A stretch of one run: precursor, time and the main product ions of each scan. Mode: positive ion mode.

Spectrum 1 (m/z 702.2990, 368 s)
strong (>30%): 105.032 163.074 343.152 365.134
medium (5-30%): 164.077 344.155
weak (<5%): 360.177

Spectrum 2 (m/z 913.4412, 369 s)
strong (>30%): 183.101 201.111 441.209 495.254 641.312 695.364 910.519 911.519
medium (5-30%): 111.042 117.088 273.168 383.200 401.209 841.420 842.410 874.495 875.493 909.522

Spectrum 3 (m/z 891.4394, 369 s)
strong (>30%): 111.042 129.052 183.099 201.108 273.168 401.216 473.273 601.322 673.378 801.427 802.427 873.485 874.488
medium (5-30%): 101.058 255.157 274.173 474.277 602.325

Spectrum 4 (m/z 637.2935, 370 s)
strong (>30%): 117.089 133.085 177.110
medium (5-30%): 111.036 113.055 124.080 129.053 157.121 175.129 178.112 199.125 250.162 265.164 337.104 338.098 365.133 618.344 634.376

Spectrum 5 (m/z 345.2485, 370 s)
strong (>30%): 105.032 129.053 163.073
medium (5-30%): 101.058 106.035 111.044 147.063 164.076 255.193
weak (<5%): 256.196

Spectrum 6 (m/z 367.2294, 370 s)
strong (>30%): 365.134

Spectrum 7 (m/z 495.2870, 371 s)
strong (>30%): 273.168
medium (5-30%): 111.043 133.082 155.043 265.079 274.172 281.164 337.137 355.151 477.296 478.294 493.292
weak (<5%): 91.018 121.063 183.105 237.096 283.191 346.171

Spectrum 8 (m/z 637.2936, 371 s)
strong (>30%): 102.065 117.090 124.080 133.085 146.093 155.095 157.121 177.111 199.131 221.134 243.148 337.099
medium (5-30%): 115.075 168.106 175.095 175.130 179.121 616.344

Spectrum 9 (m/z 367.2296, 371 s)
strong (>30%): 365.134
medium (5-30%): 177.089

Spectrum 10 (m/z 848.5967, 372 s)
strong (>30%): 117.090 175.129 233.173 831.604 832.598
medium (5-30%): 115.074 157.121 234.176 265.175 291.213 303.185 349.254 351.174 420.249 433.149 523.380 753.959 846.034

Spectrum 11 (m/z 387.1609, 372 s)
strong (>30%): 105.032 177.087
medium (5-30%): 123.046 129.065 147.014 159.027 171.105 178.090 185.009 197.079 226.092 259.095 263.126 288.100 294.210 299.289 333.037 385.279

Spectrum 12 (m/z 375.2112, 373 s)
strong (>30%): 235.068 297.240
medium (5-30%): 105.034 107.068 135.113 163.073 171.100 177.089 236.070 237.080 238.122 246.133 275.258 277.214 298.242 335.125 356.190 365.221

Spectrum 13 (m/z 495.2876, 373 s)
strong (>30%): 273.168
medium (5-30%): 101.059 111.041 137.035 183.100 201.111 274.169 295.200 337.139 405.233 477.295
weak (<5%): 124.080 129.052 265.078 275.167 478.301

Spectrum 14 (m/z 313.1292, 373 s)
strong (>30%): 91.053 149.022 149.057
medium (5-30%): 105.033 121.027 150.024 177.090 205.082

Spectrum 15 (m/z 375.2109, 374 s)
strong (>30%): 235.070 297.237
medium (5-30%): 97.065 107.068 108.073 149.026 153.082 163.083 177.092 236.063 238.070 245.127 288.104 293.055 298.245 336.128 342.699 373.332

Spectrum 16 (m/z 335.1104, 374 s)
strong (>30%): 105.030 149.057 150.063 191.119 197.060 199.131 332.334 333.215 333.337
medium (5-30%): 111.110 135.115 151.094 155.067 167.175 191.180 256.255 265.992 279.696

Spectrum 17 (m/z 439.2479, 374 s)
strong (>30%): 97.063 106.037 141.073 177.116 186.120 204.998 226.068 253.199 254.140 267.164 269.042 308.051 322.134 331.204 349.104 379.229 394.088 400.062

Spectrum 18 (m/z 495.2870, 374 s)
strong (>30%): 273.167
medium (5-30%): 105.030 111.043 201.109 265.080 274.170 277.180 327.113 337.140 338.138 405.238 477.295 478.296 493.281
weak (<5%): 141.111 186.989 479.301 479.381

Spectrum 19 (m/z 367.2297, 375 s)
strong (>30%): 365.134

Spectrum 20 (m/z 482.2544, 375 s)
strong (>30%): 143.105 177.089
medium (5-30%): 105.032 144.107 178.090

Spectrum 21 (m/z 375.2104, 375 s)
strong (>30%): 235.068
medium (5-30%): 104.969 105.025 149.065 171.104 177.088 185.126 201.111 236.076 237.072 245.010 252.093 275.123 297.233 333.084 335.174 355.237 355.275

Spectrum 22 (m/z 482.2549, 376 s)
strong (>30%): 143.105 177.089
medium (5-30%): 105.031 144.110 178.089 201.110
weak (<5%): 123.047 344.225 465.244 479.738

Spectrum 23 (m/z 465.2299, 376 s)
strong (>30%): 143.105
medium (5-30%): 105.033 111.044 113.094 123.040 127.110 144.108 176.043 177.089 178.092 221.151 283.164 287.030 327.182 343.205 462.149 462.345 463.288

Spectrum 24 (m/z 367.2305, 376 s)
strong (>30%): 365.135

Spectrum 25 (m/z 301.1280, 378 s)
strong (>30%): 105.031 177.091
medium (5-30%): 106.035 113.065 145.106 154.921 163.072 225.077 228.112 245.078 253.070 255.219 258.250 261.116 268.055 285.125 298.244 299.224

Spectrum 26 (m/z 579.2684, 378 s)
strong (>30%): 301.139
medium (5-30%): 105.032 115.073 117.090 133.085 149.058 150.064 205.083 221.135 233.175 297.191 302.144 303.143 367.247 371.230 383.080 542.339 577.295

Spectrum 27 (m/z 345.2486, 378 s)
strong (>30%): 129.053 163.074 255.192
medium (5-30%): 101.058 105.033 111.042 130.056 147.065 164.076 201.109 256.197
weak (<5%): 127.146 273.204

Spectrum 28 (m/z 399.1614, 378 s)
strong (>30%): 177.090
medium (5-30%): 105.032 106.032 111.041 113.057 131.103 133.099 178.092 199.072 268.205 277.145 286.106 293.208 295.193 299.100 353.243 380.174 397.379

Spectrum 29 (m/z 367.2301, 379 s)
strong (>30%): 365.134

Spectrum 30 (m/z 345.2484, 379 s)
strong (>30%): 129.053 163.073 255.193
medium (5-30%): 101.058 105.032 111.042 130.057 147.063 164.077 256.194 273.202
weak (<5%): 112.046 201.112

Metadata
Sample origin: Homo sapiens
MS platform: maXis
Preparation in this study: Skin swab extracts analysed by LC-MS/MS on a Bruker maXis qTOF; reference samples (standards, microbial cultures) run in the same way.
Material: skin swab
Data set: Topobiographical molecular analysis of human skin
